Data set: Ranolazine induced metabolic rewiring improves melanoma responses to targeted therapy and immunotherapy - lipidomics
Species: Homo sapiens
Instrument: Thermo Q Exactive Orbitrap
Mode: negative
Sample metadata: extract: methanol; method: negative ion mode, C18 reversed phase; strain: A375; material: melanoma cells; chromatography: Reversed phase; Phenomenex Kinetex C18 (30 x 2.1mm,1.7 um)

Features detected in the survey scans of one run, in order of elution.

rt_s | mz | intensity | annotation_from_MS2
20 | 156.990 | 3.2e5 |
20 | 492.991 | 3.2e5 |
20 | 181.009 | 2.8e5 |
20 | 422.854 | 2.6e5 |
20 | 446.899 | 2.3e5 |
20 | 304.940 | 2.1e5 |
20 | 788.890 | 2.1e5 |
20 | 542.879 | 2.1e5 |
20 | 247.031 | 2.1e5 |
20 | 730.931 | 1.8e5 |
21 | 328.984 | 2.0e5 |
30 | 134.894 | 7.3e5 |
30 | 136.891 | 2.4e5 |
47 | 393.111 | 3.6e5 |
47 | 217.003 | 9.1e5 |
48 | 417.155 | 3.5e7 |
48 | 403.140 | 7.4e5 |
48 | 457.060 | 2.5e5 |
49 | 236.971 | 3.5e5 |
54 | 134.893 | 4.0e5 |
61 | 232.975 | 2.2e5 |
61 | 191.128 | 1.7e5 |
65 | 234.976 | 8.7e5 |
73 | 235.973 | 1.1e6 |
73 | 201.025 | 4.7e5 |
76 | 223.028 | 2.3e5 |
80 | 563.353 | 2.9e5 |
100 | 265.148 | 5.1e5 |
102 | 297.153 | 4.3e5 |
105 | 501.666 | 4.9e5 |
106 | 309.174 | 2.3e5 |
107 | 514.673 | 4.1e5 |
109 | 353.201 | 1.8e5 |
110 | 311.169 | 1.6e6 |
115 | 388.156 | 9.6e5 |
116 | 269.212 | 1.7e6 |
116 | 293.180 | 3.7e5 |
118 | 325.184 | 1.9e6 |
121 | 343.170 | 3.9e5 |
121 | 271.228 | 2.0e5 |
121 | 199.170 | 9.1e5 |
121 | 158.975 | 5.4e5 |
122 | 295.228 | 4.4e5 |
123 | 283.228 | 3.7e5 |
124 | 339.200 | 1.2e6 |
125 | 524.279 | 1.7e5 |
126 | 500.279 | 2.6e5 |
127 | 158.975 | 5.6e5 |
128 | 431.302 | 6.6e5 |
128 | 433.318 | 2.2e5 |
129 | 225.186 | 3.1e5 |
130 | 205.159 | 3.1e5 |
132 | 297.244 | 2.4e6 |
132 | 213.186 | 5.8e5 |
132 | 599.321 | 3.6e5 |
132 | 524.300 | 2.1e5 |
133 | 554.347 | 1.2e6 |
133 | 158.975 | 6.5e5 |
134 | 473.283 | 2.3e5 |
135 | 452.279 | 3.1e5 |
136 | 580.363 | 5.3e5 |
136 | 331.213 | 2.4e5 |
137 | 317.197 | 3.3e5 |
137 | 478.294 | 4.4e5 |
137 | 303.182 | 3.1e5 | C15H27O6-
138 | 361.260 | 4.5e6 |
138 | 158.975 | 9.8e5 |
138 | 239.202 | 3.6e5 |
139 | 289.166 | 2.8e5 |
139 | 540.368 | 1.8e5 |
139 | 275.150 | 2.1e5 |
140 | 261.134 | 1.7e5 |
140 | 227.201 | 5.7e6 |
141 | 436.284 | 6.3e5 | C21H43NO6P-
145 | 375.275 | 3.7e5 |
145 | 327.233 | 2.9e5 |
146 | 582.378 | 8.1e5 |
146 | 253.217 | 4.0e6 |
148 | 480.310 | 1.5e6 |
148 | 241.217 | 4.5e6 |
148 | 303.233 | 3.9e5 |
149 | 243.899 | 3.6e5 |
150 | 465.304 | 1.2e6 |
150 | 279.233 | 7.5e5 |
150 | 146.965 | 6.5e5 |
150 | 341.270 | 2.6e5 |
150 | 566.383 | 1.7e5 |
150 | 143.070 | 1.7e5 |
151 | 381.337 | 2.7e5 |
151 | 571.495 | 2.6e5 |
151 | 557.479 | 2.1e5 |
152 | 389.291 | 1.7e8 |
152 | 365.246 | 4.8e6 |
152 | 375.275 | 2.8e6 |
152 | 667.533 | 1.7e6 |
152 | 659.547 | 6.8e5 | C38H75O8-
152 | 362.268 | 5.6e5 |
152 | 666.536 | 3.9e5 |
152 | 329.249 | 3.4e5 |
152 | 265.148 | 2.4e5 |
